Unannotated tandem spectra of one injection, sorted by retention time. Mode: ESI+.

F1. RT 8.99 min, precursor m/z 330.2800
148.0742 [19],
148.1103 [3],
149.0848 [70],
150.0856 [8],
176.1065 [7],
189.1133 [3],
191.1313 [4],
192.1406 [4],
202.1183 [3],
330.2793 [100]

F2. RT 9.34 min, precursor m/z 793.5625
146.9812 [14],
184.0735 [100],
185.0774 [5],
621.4828 [10],
622.4876 [6],
745.4805 [10],
782.5756 [12],
783.5696 [6]

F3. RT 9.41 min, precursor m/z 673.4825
95.0846 [6],
155.0081 [7],
239.2384 [6],
263.2368 [9],
313.2768 [7],
390.2646 [14],
575.5029 [100],
576.5092 [58],
577.5134 [11],
670.4467 [6]

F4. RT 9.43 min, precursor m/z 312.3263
88.0767 [13],
312.3267 [100]

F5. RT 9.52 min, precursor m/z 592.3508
104.1071 [5],
184.0734 [44],
185.0731 [4],
352.2304 [8],
353.2260 [4],
574.4281 [3],
576.4391 [3],
589.4306 [7],
590.4196 [4],
592.3521 [100]

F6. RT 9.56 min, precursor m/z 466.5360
324.2696 [12],
325.2814 [4],
466.5357 [100]

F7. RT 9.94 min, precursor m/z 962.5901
681.3491 [6],
682.3505 [1],
683.3601 [5],
684.3654 [2],
799.5350 [1],
962.5902 [100]

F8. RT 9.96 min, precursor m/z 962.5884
263.2391 [2],
335.2642 [1],
337.2738 [1],
491.3666 [1],
681.3445 [5],
682.3470 [3],
683.3631 [6],
684.3690 [2],
799.5321 [2],
962.5915 [100]

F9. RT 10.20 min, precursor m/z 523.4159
81.0685 [47],
95.0866 [50],
121.1006 [74],
135.1165 [42],
157.1019 [41],
381.3307 [41],
505.3996 [51],
506.4029 [46],
521.4043 [52],
523.4145 [100]

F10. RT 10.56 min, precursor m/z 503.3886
119.0855 [12],
131.0831 [18],
143.0837 [14],
145.0639 [23],
147.0811 [16],
159.0830 [15],
183.1164 [13],
207.1148 [12],
243.1733 [16],
503.3883 [100]

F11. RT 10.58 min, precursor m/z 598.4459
220.1698 [56],
316.1882 [22],
440.3889 [26],
458.3994 [59],
459.4032 [20],
484.3784 [74],
485.3804 [21],
554.4202 [97],
555.4238 [41],
598.4471 [100]

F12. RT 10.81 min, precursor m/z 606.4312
120.0794 [5],
138.0533 [10],
141.0675 [6],
243.1742 [6],
364.2643 [100],
365.2688 [29],
428.2597 [18],
429.2635 [6],
604.4136 [9],
606.4308 [63]

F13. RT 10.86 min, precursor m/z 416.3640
122.0731 [6],
123.0787 [5],
150.0680 [59],
151.0757 [100],
152.0796 [15],
177.0907 [10],
191.1068 [34],
192.1105 [5],
416.3657 [42]

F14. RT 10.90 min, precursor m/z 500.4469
152.0729 [5],
258.1852 [7],
482.4369 [100],
483.4374 [38],
484.4446 [9],
500.4461 [10]

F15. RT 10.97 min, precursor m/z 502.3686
213.0880 [5],
272.1976 [4],
286.2172 [6],
351.2355 [4],
364.2238 [6],
482.4381 [9],
484.4499 [4],
499.4001 [7],
500.4479 [23],
502.3676 [100]

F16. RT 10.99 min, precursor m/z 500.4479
258.1860 [7],
272.2008 [4],
444.4192 [21],
445.4220 [8],
482.4361 [76],
483.4396 [27],
484.4501 [18],
500.4455 [100]

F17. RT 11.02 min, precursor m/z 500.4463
258.1852 [9],
260.2006 [3],
272.2007 [5],
444.4213 [21],
445.4231 [9],
482.4365 [80],
483.4403 [27],
484.4506 [26],
485.4545 [5],
500.4457 [100]

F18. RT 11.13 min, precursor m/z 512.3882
144.0790 [18],
168.0816 [14],
194.0943 [10],
207.1032 [9],
208.1110 [20],
292.2047 [43],
293.2104 [12],
334.2178 [15],
456.3653 [8],
512.3894 [100]

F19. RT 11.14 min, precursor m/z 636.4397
336.1733 [23],
338.1879 [16],
574.4022 [100],
575.4035 [34],
576.4004 [27],
592.4109 [20],
618.4282 [65],
619.4395 [24],
620.4333 [28],
636.4379 [71]

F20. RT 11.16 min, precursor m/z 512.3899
144.0798 [13],
254.2474 [100],
255.2531 [16],
271.2728 [15],
281.2966 [13],
282.2803 [88],
283.2839 [18],
292.2059 [30],
299.3051 [12],
512.3911 [44]

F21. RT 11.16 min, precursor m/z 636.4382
295.1467 [14],
336.1743 [22],
574.4034 [100],
575.4069 [29],
576.4027 [31],
592.4125 [20],
618.4298 [54],
619.4315 [17],
620.4251 [22],
636.4387 [65]

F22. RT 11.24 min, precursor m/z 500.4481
135.0439 [4],
444.4207 [100],
445.4249 [30],
446.4268 [7],
500.4461 [80]

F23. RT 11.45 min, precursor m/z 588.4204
120.0818 [7],
218.0942 [7],
244.1108 [10],
269.1214 [7],
272.1056 [9],
368.2393 [44],
369.2399 [7],
410.2477 [32],
411.2554 [9],
588.4213 [100]

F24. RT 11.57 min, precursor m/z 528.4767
258.1840 [4],
472.4526 [16],
473.4547 [7],
510.3977 [2],
510.4678 [50],
511.4707 [23],
512.4763 [7],
513.4839 [2],
528.4777 [100]

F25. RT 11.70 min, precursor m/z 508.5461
256.2618 [10],
508.5465 [100]

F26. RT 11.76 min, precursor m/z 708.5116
439.2044 [10],
495.2659 [64],
496.2693 [21],
551.3290 [88],
552.3323 [36],
607.3910 [100],
608.3947 [46],
663.4532 [95],
664.4565 [47],
665.4601 [10]

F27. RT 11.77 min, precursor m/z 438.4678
186.1889 [3],
200.1989 [3],
214.2176 [5],
242.2453 [4],
352.6772 [11],
353.1859 [4],
353.6805 [3],
394.4429 [8],
438.4688 [100]

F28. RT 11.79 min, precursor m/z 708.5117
439.2037 [11],
495.2661 [74],
496.2688 [22],
551.3279 [92],
552.3311 [33],
607.3901 [100],
608.3942 [45],
663.4536 [91],
664.4568 [47],
665.4600 [9]

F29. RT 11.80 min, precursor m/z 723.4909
495.2659 [40],
496.2692 [12],
551.3283 [52],
552.3312 [17],
607.3901 [57],
608.3954 [20],
663.4540 [41],
664.4572 [17],
685.4349 [100],
686.4384 [30]

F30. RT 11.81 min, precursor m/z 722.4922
495.2664 [56],
496.2704 [17],
551.3287 [72],
552.3317 [27],
607.3914 [69],
608.3948 [27],
663.4547 [53],
664.4568 [24],
685.4360 [100],
686.4393 [28]

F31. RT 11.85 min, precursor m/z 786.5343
123.0930 [12],
124.0867 [100],
125.0831 [33],
495.2692 [9],
551.3306 [13],
552.3281 [7],
599.5026 [12],
607.3924 [14],
663.4507 [15],
664.4547 [8]

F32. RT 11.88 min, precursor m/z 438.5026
436.4871 [4],
438.5018 [100]

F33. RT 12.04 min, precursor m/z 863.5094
591.1810 [3],
591.2620 [62],
592.2642 [31],
593.2759 [3],
863.5118 [100]

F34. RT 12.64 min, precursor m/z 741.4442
124.9390 [8],
142.9469 [5],
148.9935 [4],
337.2734 [5],
461.2041 [38],
462.2044 [11],
599.5065 [25],
600.5104 [9],
621.4844 [8],
741.4421 [100]

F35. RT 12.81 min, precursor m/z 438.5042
436.4873 [5],
438.5037 [100]

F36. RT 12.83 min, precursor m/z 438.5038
437.2378 [5],
438.5028 [100]

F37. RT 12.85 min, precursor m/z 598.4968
109.1010 [8],
119.0845 [7],
126.1299 [15],
147.1190 [7],
187.1459 [7],
189.1627 [18],
246.2199 [100],
247.2225 [22],
580.4882 [7],
598.4993 [44]

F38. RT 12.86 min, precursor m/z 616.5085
121.0982 [3],
126.1285 [6],
135.1233 [4],
173.1345 [3],
393.9766 [3],
580.4933 [6],
598.4991 [31],
599.5004 [14],
614.4908 [6],
616.5072 [100]

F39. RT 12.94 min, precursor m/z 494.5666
492.5346 [10],
494.5666 [100]

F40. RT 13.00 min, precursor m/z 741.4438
124.9359 [5],
142.9445 [7],
148.9980 [4],
461.2062 [32],
462.2055 [8],
599.4996 [14],
600.5092 [3],
621.4853 [5],
739.4401 [5],
741.4429 [100]

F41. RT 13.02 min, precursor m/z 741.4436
124.9362 [3],
142.9484 [6],
148.9973 [3],
461.2044 [35],
462.2048 [11],
599.5015 [14],
600.5090 [5],
621.4889 [3],
739.4166 [3],
741.4448 [100]

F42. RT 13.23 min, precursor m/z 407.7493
86.0963 [58],
125.0013 [100],
140.9852 [37],
163.0148 [85],
169.0132 [43],
174.9908 [60],
184.0726 [96],
185.0089 [43],
189.0053 [64],
335.1668 [33]

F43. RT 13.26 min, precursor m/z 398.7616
86.0963 [9],
124.9996 [8],
133.9752 [6],
163.0153 [21],
184.0740 [9],
319.1955 [17],
331.2159 [11],
337.2050 [100],
338.2078 [20],
355.2171 [16]

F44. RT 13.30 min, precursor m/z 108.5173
57.9364 [29],
72.9371 [23],
88.0061 [11],
90.9477 [41],
96.0092 [17],
97.0092 [26],
99.9477 [100],
100.9440 [15],
101.9486 [13],
102.9539 [13]

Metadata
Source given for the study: food metagenome
Acquired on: maXis
Run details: extract: ethanol; method: C18 RP-UHPLC, positive mode, maXis Impact; material: Carrot_juice
Project: GFOP - Food - Plate8 normalLQ
